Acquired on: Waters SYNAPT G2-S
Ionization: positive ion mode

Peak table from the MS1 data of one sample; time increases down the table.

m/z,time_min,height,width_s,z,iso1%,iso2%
787.612,10.18,5.8e2,16,-,-,-
517.335,10.18,4.9e2,25,-,-,-
813.601,10.18,4.0e2,9,-,-,-
427.282,10.18,3.8e2,11,-,-,-
817.644,10.18,3.1e2,7,-,-,-
694.536,10.18,3.0e2,17,-,-,-
484.252,10.18,3.0e2,8,-,-,-
825.688,10.18,2.8e2,11,-,-,-
509.456,10.18,2.7e2,8,-,-,-
774.568,10.18,2.1e2,11,-,-,-
612.468,10.18,2.0e2,5,-,-,-
594.366,10.20,5.3e2,17,-,-,-
839.707,10.20,4.1e2,23,-,-,-
761.567,10.20,4.0e2,39,-,-,-
151.098,10.20,3.3e2,5,-,-,-
921.714,10.20,3.3e2,9,-,-,-
675.515,10.20,3.1e2,20,-,-,-
399.250,10.20,2.8e2,11,-,-,-
737.636,10.20,2.2e2,10,-,-,-
747.536,10.22,9.8e2,6,-,-,-
818.621,10.22,3.8e2,17,-,-,-
467.458,10.22,3.8e2,11,-,-,-
818.722,10.22,2.5e2,13,-,-,-
507.326,10.22,2.5e2,8,-,-,-
638.389,10.22,2.2e2,8,-,-,-
822.752,10.24,1.4e3,19,-,-,-
703.502,10.24,1.0e3,9,-,-,-
841.668,10.24,8.6e2,15,-,-,-
645.458,10.24,8.5e2,14,1,25,-
836.767,10.24,7.3e2,11,-,-,-
575.504,10.24,5.7e2,11,-,-,-
895.719,10.24,5.1e2,11,-,-,-
841.728,10.24,4.9e2,11,-,-,-
883.710,10.24,4.7e2,29,-,-,-
754.691,10.24,4.5e2,25,-,-,-
775.616,10.24,4.3e2,10,-,-,-
683.516,10.24,4.3e2,40,-,-,-
773.661,10.24,4.1e2,28,-,-,-
614.480,10.24,4.1e2,10,-,-,-
900.803,10.24,4.0e2,11,-,-,-
726.546,10.24,3.8e2,10,-,-,-
706.507,10.24,3.8e2,22,-,-,-
769.707,10.24,3.5e2,11,-,-,-
552.506,10.24,3.4e2,12,-,-,-
639.491,10.24,3.1e2,8,-,-,-
356.288,10.24,2.9e2,11,-,-,-
489.283,10.26,5.5e2,9,1,35,-
635.391,10.26,4.4e2,15,-,-,-
504.439,10.26,3.8e2,6,-,-,-
435.198,10.26,3.3e2,20,-,-,-
814.576,10.26,3.1e2,11,-,-,-
728.607,10.26,3.0e2,16,-,-,-
766.692,10.26,3.0e2,29,-,-,-
163.098,10.26,2.9e2,11,-,-,-
828.711,10.26,2.3e2,8,-,-,-
803.648,10.28,8.5e2,38,-,-,-
827.638,10.28,5.5e2,6,-,-,-
867.684,10.28,5.2e2,66,-,-,-
702.536,10.28,4.7e2,9,-,-,-
815.640,10.28,4.5e2,9,-,-,-
845.704,10.28,4.1e2,13,-,-,-
656.491,10.28,3.3e2,24,-,-,-
627.428,10.28,3.2e2,6,-,-,-
777.539,10.28,3.2e2,10,-,-,-
638.397,10.28,2.9e2,7,-,-,-
879.736,10.28,2.8e2,12,-,-,-
801.699,10.28,2.6e2,15,-,-,-
599.415,10.28,2.5e2,21,-,-,-
770.569,10.30,5.9e2,10,-,-,-
789.624,10.30,4.5e2,12,-,-,-
875.584,10.30,2.9e2,8,-,-,-
466.535,10.31,1.4e3,5,-,-,-
420.345,10.31,1.4e3,4,1,31,-
859.607,10.31,1.4e3,12,1,73,22
419.315,10.31,9.7e2,21,-,-,-
523.338,10.31,6.9e2,13,-,-,-
820.741,10.31,6.6e2,27,-,-,-
443.304,10.31,6.1e2,5,-,-,-
512.378,10.31,6.0e2,14,-,-,-
782.589,10.31,4.9e2,11,-,-,-
829.681,10.31,4.5e2,11,-,-,-
482.458,10.31,3.7e2,4,-,-,-
682.517,10.31,3.6e2,9,-,-,-
896.721,10.31,3.5e2,10,-,-,-
151.096,10.31,2.8e2,6,-,-,-
1046.847,10.31,2.8e2,6,-,-,-
459.272,10.33,1.3e3,12,-,-,-
811.757,10.33,6.4e2,10,-,-,-
550.343,10.33,5.7e2,62,-,-,-
714.587,10.33,5.3e2,32,1,56,-
876.583,10.33,4.0e2,11,-,-,-
236.168,10.33,3.4e2,17,-,-,-
490.214,10.33,2.8e2,8,-,-,-
822.762,10.35,6.2e2,10,1,52,-
733.529,10.35,4.3e2,22,-,-,-
794.712,10.35,4.2e2,9,-,-,-
872.758,10.35,3.4e2,13,-,-,-
577.522,10.35,2.7e2,6,-,-,-
745.598,10.35,1.9e2,8,-,-,-
565.566,10.36,6.0e2,12,1,51,-
